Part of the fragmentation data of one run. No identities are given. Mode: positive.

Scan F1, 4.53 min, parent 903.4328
- LARGE: 155.0701,173.0807,217.1067,259.1072
- SMALL: 111.0442,149.0708,156.0734,193.0969,213.1018,231.1123,261.1330,365.1700,433.2062,649.3052

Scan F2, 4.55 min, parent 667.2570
- LARGE: 155.0701,219.0761,667.2576
- SMALL: 83.0496,111.0442,129.0546,173.0807,217.1068,261.1329,281.1128,325.1389,389.1802,433.2055,435.1751

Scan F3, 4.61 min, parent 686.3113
- LARGE: 155.0701,173.0808,217.1068,219.0762,669.2856
- SMALL: 111.0443,156.0735,237.0867,261.1329,281.1128,389.1801,433.2061,477.2325,670.2885

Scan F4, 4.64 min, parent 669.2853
- LARGE: 155.0701,173.0807,217.1067,219.0761
- SMALL: 89.0601,111.0442,156.0734,220.0795,237.0865,261.1328,281.1126,389.1798,433.2061,477.2326

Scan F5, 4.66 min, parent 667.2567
- LARGE: 667.2579
- SMALL: 89.0602,103.0757,111.0442,155.0701,173.0809,217.1068,219.0761,225.0426,261.1330,389.1808,433.2068,493.2135,519.2045

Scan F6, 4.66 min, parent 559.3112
- LARGE: 167.0814,359.1346
- SMALL: 83.0861,89.0602,103.0757,123.0918,149.0709,155.0701,168.0850,173.0808,217.1068,315.1447,360.1376,441.2127

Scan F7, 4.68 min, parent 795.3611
- LARGE: 155.0701,173.0807,217.1068
- SMALL: 83.0496,111.0442,129.0546,156.0734,174.0840,218.1101,259.1073,389.1799,433.2064,434.2098,649.3055

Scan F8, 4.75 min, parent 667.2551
- LARGE: 667.2582
- SMALL: 83.0497,103.0757,111.0443,129.0546,155.0702,173.0808,217.1069,219.0763,261.1332,389.1804,433.2059,493.2147,519.1932

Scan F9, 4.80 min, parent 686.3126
- LARGE: 155.0701,173.0807,217.1068,219.0761,389.1799
- SMALL: 111.0442,156.0735,220.0795,261.1329,281.1129,433.2062,435.1747,669.2858,670.2886

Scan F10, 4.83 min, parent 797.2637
- LARGE: 251.0797,361.1163
- SMALL: 155.0700,163.0275,217.1069,252.0831,255.0530,273.0639,291.0744,317.0900,362.1198,471.1531,472.1570,577.2158

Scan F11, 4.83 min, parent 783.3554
- LARGE: 111.0442,155.0701,173.0807,217.1068,259.1075,617.2798
- SMALL: 129.0546,149.0708,185.0834,229.1067,365.1699,401.1801,433.2064,783.3534

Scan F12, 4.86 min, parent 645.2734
- LARGE: 155.0701,344.1299
- SMALL: 111.0442,163.0275,173.0807,181.0619,217.1067,219.0761,236.0801,251.0797,273.0639,322.1166,345.1321,361.1163

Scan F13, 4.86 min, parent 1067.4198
- LARGE: 155.0723,376.1331
- SMALL: 111.0455,173.0832,217.1069,219.0765,251.0806,273.0641,354.1274,376.0891,377.1355,378.1381,418.1624,418.6708

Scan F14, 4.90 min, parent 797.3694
- LARGE: 155.0701,173.0807,259.1073
- SMALL: 83.0496,111.0442,149.0709,156.0734,193.0970,213.1019,217.1068,231.1125,260.1106,303.1333,797.3689

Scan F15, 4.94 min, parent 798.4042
- LARGE: 155.0701,173.0807,217.1068
- SMALL: 83.0497,89.0602,111.0442,129.0546,156.0734,193.0970,259.1074,261.1335,389.1801,433.2063,781.3836

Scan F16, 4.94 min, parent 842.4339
- LARGE: 155.0701,173.0807,217.1068
- SMALL: 83.0497,89.0602,111.0443,133.0859,137.0597,156.0734,261.1329,389.1803,433.2063,825.4106,826.4132

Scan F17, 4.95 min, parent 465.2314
- LARGE: 465.2305
- SMALL: 83.0505,89.0601,100.0522,101.0611,111.0442,129.0546,155.0701,156.0735,173.0807,208.1016,217.1068,257.1356,261.1371

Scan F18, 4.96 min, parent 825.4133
- LARGE: 155.0701,173.0807,217.1068
- SMALL: 83.0496,89.0601,111.0442,127.0754,129.0546,133.0858,137.0596,156.0734,261.1329,389.1801,433.2064

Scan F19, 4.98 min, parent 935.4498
- LARGE: 935.4446
- SMALL: 111.0458,155.0723,173.0830

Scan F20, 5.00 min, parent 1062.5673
- LARGE: 155.0701,173.0807
- SMALL: 83.0496,89.0602,111.0443,133.0859,137.0596,156.0734,181.0856,199.0963,217.1068,261.1329,389.1801,433.2065

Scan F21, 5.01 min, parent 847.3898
- LARGE: 847.3923
- SMALL: 89.0610,103.0768,155.0701,173.0832,200.2371,217.1105,445.1819,524.2065,524.7071

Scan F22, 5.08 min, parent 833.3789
- LARGE: 111.0442,155.0701,173.0807,217.1068
- SMALL: 83.0496,101.0600,129.0546,147.0650,156.0734,175.0750,229.1067,389.1801,433.2064,833.3771

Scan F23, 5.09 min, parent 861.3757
- LARGE: 149.0709,155.0701,193.0970,217.1069,219.0762,259.1074,365.1701
- SMALL: 111.0443,156.0735,173.0808,175.0866,241.0968,433.2064,861.3756

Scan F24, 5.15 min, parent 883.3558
- LARGE: 155.0701,883.3569
- SMALL: 83.0497,111.0443,129.0547,173.0808,217.1068,219.0762,261.1331,325.1386,389.1798,433.2064,605.2792,735.2943

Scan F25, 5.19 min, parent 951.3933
- LARGE: 951.3932
- SMALL: 155.0701,173.0833,217.1100,219.0764,777.3640,907.4025,908.4307

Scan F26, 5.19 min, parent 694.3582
- LARGE: 155.0701,173.0807,217.1068
- SMALL: 83.0497,111.0443,127.0754,129.0546,156.0735,218.1102,261.1328,433.2065,649.3058,650.3087,694.3534

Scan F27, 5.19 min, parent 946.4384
- LARGE: 155.0701,173.0807,217.1068,219.0761
- SMALL: 83.0497,111.0443,156.0734,220.0794,261.1329,281.1127,389.1801,433.2064,649.3058,929.4115

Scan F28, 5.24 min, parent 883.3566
- LARGE: 155.0702,883.3572
- SMALL: 83.0505,111.0456,129.0551,149.0714,173.0809,199.0994,217.1068,219.0763,261.1330,281.1175,389.1802,433.2069

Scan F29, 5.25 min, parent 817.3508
- LARGE: 149.0710,155.0702,173.0809,193.0972,217.1068,219.0763
- SMALL: 111.0443,175.0867,259.1076,261.1332,303.1336,321.1445,365.1705,389.1803

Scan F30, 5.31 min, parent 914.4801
- LARGE: 155.0702,173.0807,217.1068
- SMALL: 83.0497,89.0602,101.0600,111.0443,129.0547,133.0859,156.0735,187.0964,261.1329,389.1805,433.2065

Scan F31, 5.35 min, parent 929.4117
- LARGE: 155.0700,173.0807,217.1067,219.0760
- SMALL: 83.0496,111.0442,156.0733,220.0793,261.1328,281.1126,325.1388,389.1798,433.2061,649.3056

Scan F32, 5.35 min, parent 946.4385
- LARGE: 155.0700,173.0807,217.1068,219.0761
- SMALL: 111.0442,156.0733,220.0794,261.1328,281.1127,325.1389,389.1801,433.2062,435.1736,649.3055

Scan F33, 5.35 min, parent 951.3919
- LARGE: 951.3931
- SMALL: 155.0702,173.0831,217.1103,219.0802,473.1965,486.1809,759.3433,777.3474,907.4019,908.4059

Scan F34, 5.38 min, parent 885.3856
- LARGE: 155.0701,173.0807,217.1068,219.0761
- SMALL: 83.0496,111.0442,156.0733,220.0794,261.1328,281.1127,325.1389,389.1800,433.2063,435.1745

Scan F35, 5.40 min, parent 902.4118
- LARGE: 155.0701,173.0808,217.1069,219.0762
- SMALL: 111.0443,156.0735,261.1329,281.1128,325.1393,389.1801,433.2065,435.1750,605.2797,885.3842

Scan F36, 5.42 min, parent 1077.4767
- LARGE: 149.0709,155.0701,173.0808,217.1069,219.0762,259.1074
- SMALL: 111.0443,156.0735,175.0868,193.0971,213.1020,303.1335,365.1703,433.2062

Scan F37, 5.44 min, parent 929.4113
- LARGE: 155.0702,173.0808,217.1069,219.0762
- SMALL: 83.0497,111.0443,156.0735,220.0795,261.1329,281.1130,325.1388,389.1802,433.2063,649.3064

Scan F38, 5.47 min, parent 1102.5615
- LARGE: 155.0701,173.0807
- SMALL: 83.0496,89.0601,111.0442,127.0754,129.0546,137.0596,156.0733,199.0963,217.1067,261.1328,389.1800,433.2062

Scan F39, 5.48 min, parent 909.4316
- LARGE: 155.0701,173.0807
- SMALL: 83.0497,111.0443,127.0754,129.0547,156.0734,199.0964,217.1068,261.1330,389.1802,433.2065,865.4047,909.4315

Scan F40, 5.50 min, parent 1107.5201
- LARGE: 1107.5175
- SMALL: 111.0452,155.0702,156.0752,157.0762,173.0832,200.2369,211.9097,217.1095,242.2841,243.2913,251.0843,391.0114,675.3240

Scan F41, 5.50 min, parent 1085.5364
- LARGE: 155.0702,173.0807,217.1069
- SMALL: 83.0497,89.0602,111.0443,127.0754,129.0547,137.0597,156.0735,199.0964,261.1328,389.1805,433.2061

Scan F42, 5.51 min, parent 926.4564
- LARGE: 155.0701,173.0807
- SMALL: 83.0497,111.0443,127.0754,129.0546,156.0734,217.1068,261.1329,389.1799,433.2062,865.4047,909.4312,910.4344

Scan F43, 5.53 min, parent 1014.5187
- LARGE: 155.0702,173.0808
- SMALL: 83.0496,89.0602,111.0443,127.0755,129.0548,137.0598,156.0736,217.1069,261.1329,389.1800,433.2072,997.4875

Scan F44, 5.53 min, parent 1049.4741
- LARGE: 111.0443,155.0701,173.0808,217.1068
- SMALL: 83.0505,101.0602,127.0754,129.0547,156.0735,175.0778,229.1069,389.1799,433.2062,1049.4792

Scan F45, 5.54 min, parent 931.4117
- LARGE: 931.4134
- SMALL: 83.0505,111.0443,129.0561,155.0701,156.0758,173.0807,217.1069,218.1133,219.0762,220.0829,261.1372,433.2165,434.2168

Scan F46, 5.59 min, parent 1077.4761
- LARGE: 149.0709,155.0701,173.0808,193.0970,217.1069,219.0762,259.1074
- SMALL: 111.0443,156.0735,175.0867,241.0966,303.1334,365.1703,433.2062

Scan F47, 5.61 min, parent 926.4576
- LARGE: 155.0702,173.0807,217.1068
- SMALL: 83.0497,111.0443,127.0754,129.0547,156.0735,199.0963,261.1329,389.1802,433.2065,649.3049,865.4052

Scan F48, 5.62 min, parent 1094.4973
- LARGE: 149.0708,155.0701,173.0808,217.1068,219.0761,259.1073
- SMALL: 111.0456,156.0735,193.0969,231.1124,261.1329,303.1334,365.1701,433.2065

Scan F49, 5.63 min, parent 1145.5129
- LARGE: 155.0701,173.0808,217.1068,219.0761
- SMALL: 83.0497,111.0443,129.0546,156.0734,220.0794,261.1328,389.1800,433.2064,435.1738,649.3052

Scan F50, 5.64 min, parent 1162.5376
- LARGE: 155.0701,173.0807,217.1068,219.0761
- SMALL: 83.0497,111.0443,129.0546,156.0734,261.1330,281.1127,389.1802,433.2065,435.1748,649.3060

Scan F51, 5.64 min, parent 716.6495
- LARGE: 111.0443,155.0702,173.0808,217.1072
- SMALL: 83.0505,89.0602,103.0759,129.0547,133.0880,149.0708,156.0756,219.0797,270.3205,576.2449

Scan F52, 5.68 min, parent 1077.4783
- LARGE: 149.0709,155.0702,173.0808,217.1070,219.0762,259.1075
- SMALL: 111.0443,175.0867,193.0970,213.1020,231.1125,323.1132,365.1702,433.2062

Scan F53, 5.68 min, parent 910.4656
- LARGE: 155.0702,173.0807,217.1067
- SMALL: 83.0498,111.0457,127.0771,129.0562,156.0737,261.1375,389.1811,433.2068,865.4048,866.4108,910.4615

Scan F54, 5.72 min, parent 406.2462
- LARGE: 129.0910,155.0701,345.1903
- SMALL: 83.0497,85.0653,111.0442,127.0755,130.0943,156.0734,173.0808,217.1068,301.1639,346.1937,389.1799

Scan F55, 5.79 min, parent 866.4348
- LARGE: 155.0700,173.0807,217.1067
- SMALL: 83.0496,101.0600,111.0442,127.0753,129.0546,156.0733,174.0841,389.1799,433.2061,849.4099,850.4128

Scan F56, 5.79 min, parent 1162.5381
- LARGE: 155.0700,173.0807,217.1067,219.0761
- SMALL: 83.0496,111.0442,156.0733,261.1328,281.1125,325.1386,389.1798,433.2062,435.1747,649.3055

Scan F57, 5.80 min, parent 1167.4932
- LARGE: 1167.4933
- SMALL: 155.0723,156.0748,173.0832,217.1099,219.0791,220.0821,221.0823,273.0685,592.2403,593.7465,993.4605,1123.5176,1124.5214

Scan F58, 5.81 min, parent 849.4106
- LARGE: 111.0443,155.0701,173.0807,217.1068
- SMALL: 83.0496,101.0600,127.0753,129.0546,156.0734,227.1274,345.1538,389.1799,433.2063,849.4101

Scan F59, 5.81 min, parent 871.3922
- LARGE: 871.3921
- SMALL: 155.0701,173.0808,217.1102

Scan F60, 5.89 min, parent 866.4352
- LARGE: 155.0701,173.0807,217.1068
- SMALL: 83.0496,101.0600,111.0443,127.0753,129.0546,156.0734,174.0839,389.1800,433.2064,849.4103,850.4126

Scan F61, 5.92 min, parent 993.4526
- LARGE: 155.0700,173.0807,217.1067
- SMALL: 83.0496,111.0442,127.0754,129.0546,156.0733,174.0839,199.0962,345.1538,389.1800,433.2064,605.2795

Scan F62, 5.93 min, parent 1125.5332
- LARGE: 155.0701
- SMALL: 83.0496,111.0442,113.0599,127.0753,129.0546,137.0596,156.0733,173.0807,199.0963,217.1068,261.1327,389.1799,433.2062

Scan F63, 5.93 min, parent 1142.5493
- LARGE: 155.0701
- SMALL: 83.0497,111.0443,127.0754,129.0546,137.0597,156.0734,173.0807,199.0963,217.1068,261.1329,389.1802,433.2059,1125.5284

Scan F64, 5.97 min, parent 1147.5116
- LARGE: 155.0723,1147.5117
- SMALL: 83.0503,111.0443,129.0558,156.0737,173.0809,174.0860,217.1069,218.1134,219.0798,220.0826,261.1364,433.2080

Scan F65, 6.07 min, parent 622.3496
- LARGE: 103.0757,147.1014,155.0701
- SMALL: 89.0601,104.0790,111.0442,147.0470,173.0807,195.0501,217.1068,221.0656,225.0424,237.0787,605.2795

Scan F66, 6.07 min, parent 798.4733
- LARGE: 89.0602,103.0757,133.0859,147.1014,155.0701,397.2116,398.2150
- SMALL: 111.0442,123.0806,173.0806,177.1119,217.1066,219.0761,429.2690

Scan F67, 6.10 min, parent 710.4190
- LARGE: 89.0602,103.0757,133.0858,147.1014,155.0701,341.2164,397.2116
- SMALL: 111.0442,123.0806,173.0807,177.1120,217.1068,219.0761,398.2148

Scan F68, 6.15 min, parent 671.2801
- LARGE: 671.2792
- SMALL: 83.0497,103.0757,111.0443,129.0547,155.0701,156.0734,173.0806,200.2370,208.1015,217.1067,219.0762,319.1721,493.2151

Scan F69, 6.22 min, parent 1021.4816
- LARGE: 155.0701,173.0807,217.1068
- SMALL: 83.0497,101.0600,111.0443,127.0754,129.0546,156.0735,174.0840,227.1275,345.1537,389.1802,433.2063

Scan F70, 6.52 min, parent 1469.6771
- LARGE: 155.0702
- SMALL: 83.0497,101.0600,111.0443,113.0600,127.0754,129.0547,156.0735,173.0808,199.0965,217.1069,261.1330,389.1802,433.2064

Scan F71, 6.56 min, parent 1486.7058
- LARGE: 155.0702,173.0807
- SMALL: 83.0497,111.0443,113.0612,127.0754,129.0547,156.0735,199.0965,217.1068,261.1325,345.1541,389.1803,433.2059

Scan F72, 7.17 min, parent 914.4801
- LARGE: 103.0757,297.0456,298.0461
- SMALL: 89.0601,133.0858,147.1014,155.0701,268.9782,283.0300,284.0304,285.0093,299.0431,301.0406,303.0192

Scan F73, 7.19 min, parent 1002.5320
- LARGE: 103.0757,283.0301,285.0089,297.0456,298.0462
- SMALL: 89.0601,133.0859,147.1014,155.0701,268.9775,284.0302,286.0096,301.0405,303.0185

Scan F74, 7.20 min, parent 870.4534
- LARGE: 103.0757,297.0457,298.0463
- SMALL: 89.0602,147.0473,147.1014,155.0701,173.0809,268.9780,283.0299,284.0301,285.0092,299.0428,301.0401

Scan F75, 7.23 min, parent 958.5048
- LARGE: 103.0757,297.0456,298.0461
- SMALL: 89.0602,133.0856,147.1014,155.0700,268.9777,283.0300,285.0090,286.0096,299.0434,301.0405,303.0188

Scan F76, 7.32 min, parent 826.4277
- LARGE: 103.0757,297.0456,298.0462
- SMALL: 89.0602,133.0856,147.1014,155.0700,283.0300,284.0307,285.0092,286.0094,299.0427,301.0407,309.0452

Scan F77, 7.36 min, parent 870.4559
- LARGE: 103.0757,155.0701,297.0456,298.0463
- SMALL: 89.0601,111.0442,147.1014,173.0806,217.1066,283.0299,284.0301,285.0093,299.0431,301.0404

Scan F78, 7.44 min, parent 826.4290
- LARGE: 103.0757,297.0456,298.0463
- SMALL: 89.0602,95.0163,104.0789,147.0471,147.1014,155.0701,283.0301,285.0092,299.0428,301.0406,341.0717

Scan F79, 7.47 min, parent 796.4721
- LARGE: 103.0757,147.1014,239.0947
- SMALL: 87.0445,89.0602,104.0790,115.0755,133.0859,147.0471,159.1015,191.0730,221.0839,240.0954,796.4709

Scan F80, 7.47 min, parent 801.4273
- LARGE: 801.4263
- SMALL: 87.0447,91.0587,95.0163,103.0756,104.0802,133.0876,147.0469,147.1014,155.0701,217.1103,219.0791,281.2467,359.0273

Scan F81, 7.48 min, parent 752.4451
- LARGE: 103.0756,147.1014,239.0946
- SMALL: 87.0445,89.0601,91.0578,104.0789,115.0755,133.0858,147.0470,207.0865,221.0839,240.0950,752.4454

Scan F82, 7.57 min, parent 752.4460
- LARGE: 103.0757,147.1014,239.0947
- SMALL: 89.0602,104.0790,115.0756,117.0912,133.0859,147.0471,191.0731,207.0865,221.0838,240.0954,752.4453

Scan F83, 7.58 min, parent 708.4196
- LARGE: 103.0756,147.1014,239.0946
- SMALL: 89.0601,104.0789,133.0859,147.0470,159.1014,191.0730,207.0865,221.0838,240.0952,251.1125,708.4188

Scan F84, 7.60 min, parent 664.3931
- LARGE: 103.0757,239.0947
- SMALL: 89.0602,104.0789,115.0756,147.0471,147.1014,181.0709,191.0732,207.0865,221.0839,240.0954,251.1126,664.3932

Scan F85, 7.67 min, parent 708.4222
- LARGE: 103.0756,147.1014,239.0945
- SMALL: 89.0601,104.0789,133.0859,147.0471,207.0864,240.0951,251.1127,299.0612,300.0616,301.0588,708.4197

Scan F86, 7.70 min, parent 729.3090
- LARGE: 729.3134
- SMALL: 89.0601,91.0578,95.0163,103.0757,104.0790,133.0858,147.0490,147.1014,155.0721,301.0587,302.0598,303.0565,304.0586

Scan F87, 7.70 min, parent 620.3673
- LARGE: 103.0757,147.1014,239.0946
- SMALL: 89.0602,104.0790,147.0471,159.1014,181.0709,191.0732,207.0866,221.0838,240.0953,251.1126,620.3666

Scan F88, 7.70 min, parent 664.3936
- LARGE: 103.0757,147.1014,239.0946
- SMALL: 89.0601,104.0789,115.0755,133.0859,147.0471,191.0732,207.0865,240.0955,251.1124,299.0608,664.3931

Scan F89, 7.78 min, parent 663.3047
- LARGE: 103.0756,239.0946,299.0612,300.0618
- SMALL: 89.0601,91.0578,133.0858,147.0470,147.1014,221.0838,240.0951,281.0501,283.0288,301.0591

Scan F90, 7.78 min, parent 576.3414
- LARGE: 103.0757,147.1014
- SMALL: 89.0601,104.0789,115.0755,147.0472,159.1014,181.0709,191.0730,207.0865,239.0946,240.0952,251.1126,576.3406

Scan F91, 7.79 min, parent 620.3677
- LARGE: 103.0757,147.1015,239.0947,299.0614
- SMALL: 89.0602,133.0860,147.0472,207.0865,221.0840,240.0952,251.1126,300.0620,301.0588,620.3683

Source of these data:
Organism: Homo sapiens
Acquired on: Q Exactive
Study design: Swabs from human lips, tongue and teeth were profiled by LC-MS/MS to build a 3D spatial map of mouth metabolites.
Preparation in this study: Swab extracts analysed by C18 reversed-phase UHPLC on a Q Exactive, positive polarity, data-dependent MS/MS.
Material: mouth swab
Method: C18 RP-UHPLC, Q Exactive, positive mode
Dataset: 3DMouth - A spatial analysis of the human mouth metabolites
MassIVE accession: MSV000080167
